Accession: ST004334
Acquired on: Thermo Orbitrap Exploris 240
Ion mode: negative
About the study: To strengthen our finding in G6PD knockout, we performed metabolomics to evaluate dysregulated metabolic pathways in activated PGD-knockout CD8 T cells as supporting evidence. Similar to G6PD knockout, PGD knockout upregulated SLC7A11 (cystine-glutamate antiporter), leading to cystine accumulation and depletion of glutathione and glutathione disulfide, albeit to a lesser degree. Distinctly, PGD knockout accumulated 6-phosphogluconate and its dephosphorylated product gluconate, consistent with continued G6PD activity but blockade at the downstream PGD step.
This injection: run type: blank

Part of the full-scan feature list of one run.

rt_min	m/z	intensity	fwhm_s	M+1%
1.13	94.981	1.1e6	11	-
1.29	94.981	1.1e6	33	-
1.29	89.024	4.4e5	21	-
1.58	188.940	3.0e5	15	-
1.71	141.017	5.2e5	14	-
1.78	94.981	1.0e6	8	-
1.81	134.866	2.4e5	8	-
1.84	89.025	4.1e5	23	-
1.84	132.868	2.2e5	8	-
1.84	171.139	2.2e5	16	-
1.84	155.002	2.2e5	17	-
2.00	489.278	1.0e5	10	32
2.07	484.306	3.6e5	11	26
2.07	473.283	1.9e5	11	27
2.10	141.017	5.7e5	15	-
2.10	339.199	1.3e5	9	17
2.10	294.983	1.1e5	10	-
2.13	325.185	2.2e5	10	16
2.13	311.169	2.1e5	10	15
2.16	155.002	2.3e5	8	-
2.16	125.900	1.1e5	22	-
2.19	315.137	1.4e5	9	14
2.21	626.271	2.8e5	13	25
2.21	434.308	1.7e5	12	22
2.23	91.022	1.1e5	4	-
2.25	134.866	4.8e5	24	-
2.25	282.281	2.9e5	8	-
2.25	313.286	1.9e5	7	17
2.25	136.863	1.3e5	35	-
2.27	409.310	5.5e5	7	28
2.27	132.868	4.6e5	24	-
2.27	407.294	2.4e5	5	32
2.27	285.255	1.3e5	8	-
2.28	296.260	2.5e6	6	18
2.28	141.017	8.9e5	14	-
2.28	312.291	4.9e5	15	18
2.28	149.010	3.6e5	4	-
2.28	326.270	2.9e5	9	18
2.28	339.325	2.5e5	5	25
2.28	354.300	2.2e5	6	-
2.28	443.246	2.1e5	7	21
2.28	282.244	1.6e5	5	-
2.28	325.311	1.5e5	6	-
2.30	718.315	2.6e6	7	29
2.30	94.981	2.0e6	17	-
2.30	690.283	1.4e6	5	26
2.30	268.228	1.3e6	5	16
2.30	89.024	1.2e6	16	-
2.30	654.303	9.8e5	17	29
2.30	700.324	9.2e5	6	29
2.30	672.293	4.1e5	6	30
2.30	289.217	3.3e5	6	17
2.30	398.363	2.9e5	6	27
2.30	328.286	2.5e5	11	23
2.30	407.246	2.2e5	6	14
2.30	467.213	2.0e5	7	20
2.30	384.347	1.7e5	5	-
2.30	695.312	1.6e5	5	42
2.32	205.160	9.5e7	5	15
2.32	165.041	3.7e6	6	3
2.32	311.296	2.6e6	6	19
2.32	351.183	1.1e6	6	12
2.32	265.181	1.1e6	5	16
2.32	356.315	9.8e5	5	22
2.32	411.325	6.1e5	5	29
2.32	239.129	3.4e5	8	18
2.32	166.040	3.3e5	7	-
2.32	370.331	3.0e5	6	22
2.32	296.296	2.7e5	7	18
2.32	396.347	1.2e5	7	-
2.32	230.155	1.1e5	5	-
2.32	341.002	1.0e5	7	-
2.32	395.210	1.0e5	6	-
2.34	233.155	1.5e7	6	15
2.34	381.194	1.9e6	5	9
2.34	489.431	7.7e5	4	42
2.34	297.280	5.9e5	5	19
2.34	121.030	5.3e5	27	-
2.34	363.183	3.6e5	7	12
2.34	397.153	2.1e5	7	-
2.34	298.046	1.7e5	10	-
2.34	271.228	1.6e5	6	-
2.34	942.566	1.5e5	5	-
2.34	441.161	1.3e5	8	-
2.34	386.326	1.2e5	8	-
2.35	283.264	2.2e8	6	20
2.35	277.166	1.9e7	5	10
2.35	337.187	8.3e6	5	12
2.35	313.079	5.3e6	6	3
2.35	561.438	3.3e6	4	33
2.35	567.536	1.9e6	4	43
2.35	91.022	1.5e6	5	-
2.35	278.166	1.3e6	6	15
2.35	379.251	9.1e5	6	21
2.35	314.078	8.9e5	5	13
2.35	248.166	8.2e5	6	24
2.35	70.817	6.7e5	6	-
2.35	365.266	5.9e5	6	20
2.35	555.340	4.2e5	5	31
2.35	367.245	3.5e5	6	24
2.35	235.134	2.7e5	7	-
2.35	251.165	2.7e5	6	-
2.35	417.321	2.4e5	6	34
2.35	284.276	2.2e5	8	-
2.35	323.257	1.9e5	6	-
2.35	295.122	1.8e5	8	-
2.35	589.518	1.7e5	4	-
2.35	345.280	1.4e5	7	-
2.35	70.816	1.4e5	7	-
2.35	247.170	1.3e5	6	-
2.35	71.067	1.1e5	6	-
2.35	286.272	1.1e5	5	-
2.37	269.249	1.5e7	5	16
2.37	281.249	1.5e6	6	17
2.37	112.986	1.1e6	8	-
2.37	207.139	1.1e6	6	14
2.37	298.166	4.8e5	6	-
2.37	371.065	4.0e5	6	33
2.37	221.155	3.6e5	8	16
2.37	299.027	3.2e5	8	-
2.37	171.139	3.1e5	35	-
2.37	338.186	3.1e5	6	-
2.37	135.945	3.0e5	13	-
2.37	323.172	2.5e5	5	-
2.37	359.046	2.4e5	5	-
2.37	301.166	2.3e5	6	-
2.37	414.358	1.9e5	7	26
2.37	307.122	1.9e5	7	-
2.37	547.422	1.8e5	4	-
2.37	297.171	1.8e5	6	-
2.37	553.520	1.7e5	4	-
2.37	361.186	1.7e5	6	-
2.37	251.129	1.3e5	11	-
2.37	354.336	1.3e5	6	-
2.37	521.083	1.3e5	5	-
2.37	194.082	1.3e5	6	-
2.37	489.325	1.2e5	6	-
2.37	299.044	1.1e5	10	-
2.37	416.021	1.1e5	6	-
2.37	184.938	1.0e5	10	-
2.37	353.163	1.0e5	3	-
2.39	533.406	3.5e6	5	35
2.39	539.504	3.0e6	4	34
2.39	240.059	1.5e6	4	7
2.39	461.399	6.7e5	5	23
2.39	256.227	4.4e5	5	-
2.39	447.063	3.4e5	9	29
2.39	525.489	2.7e5	5	-
2.39	339.214	2.6e5	7	-
2.39	389.289	2.4e5	5	27
2.39	561.487	2.2e5	4	-
2.39	523.331	2.2e5	5	-
2.39	85.029	2.0e5	26	-
2.39	253.145	1.6e5	12	-
2.39	225.796	1.5e5	13	-
2.39	167.144	1.5e5	6	-
2.39	168.836	1.3e5	11	-
2.39	557.407	1.2e5	4	-
2.40	255.233	3.4e8	6	18
2.40	239.060	1.1e7	6	5
2.40	211.134	6.4e6	6	11
2.40	511.473	5.0e6	4	32
2.40	223.028	3.8e6	6	4
2.40	202.079	1.3e6	9	13
2.40	351.219	1.3e6	6	23
2.40	227.691	9.1e5	5	-
2.40	337.236	8.2e5	6	20
2.40	237.150	6.5e5	6	-
2.40	265.130	5.9e5	6	10
2.40	495.299	5.9e5	4	21
2.40	224.028	5.7e5	4	-
2.40	232.171	4.8e5	6	12
2.40	253.218	3.9e5	7	22
2.40	914.534	3.4e5	5	48
2.40	256.244	2.8e5	6	-
2.40	267.233	2.7e5	8	24
2.40	402.019	2.5e5	6	-
2.40	325.133	2.4e5	6	-
2.40	295.226	2.3e5	7	-
2.40	317.251	2.0e5	5	-
2.40	344.164	1.9e5	5	-
2.40	375.256	1.7e5	5	-
2.40	461.293	1.5e5	6	-
2.40	325.151	1.5e5	5	-
2.40	279.233	1.5e5	7	-
2.40	119.035	1.4e5	22	-
2.40	170.833	1.4e5	14	-
2.40	203.087	1.4e5	7	-
2.40	171.103	1.3e5	7	-
2.40	298.275	1.3e5	10	-
2.40	467.374	1.1e5	4	-
2.40	301.238	1.1e5	6	-
2.40	154.064	1.1e5	7	-
2.42	669.438	7.8e5	5	43
2.42	299.259	2.5e5	5	-
2.42	497.457	2.1e5	4	-
2.42	697.469	2.0e5	5	66
2.42	223.798	2.0e5	22	-
2.42	521.370	1.7e5	5	-
2.42	315.254	1.1e5	7	-
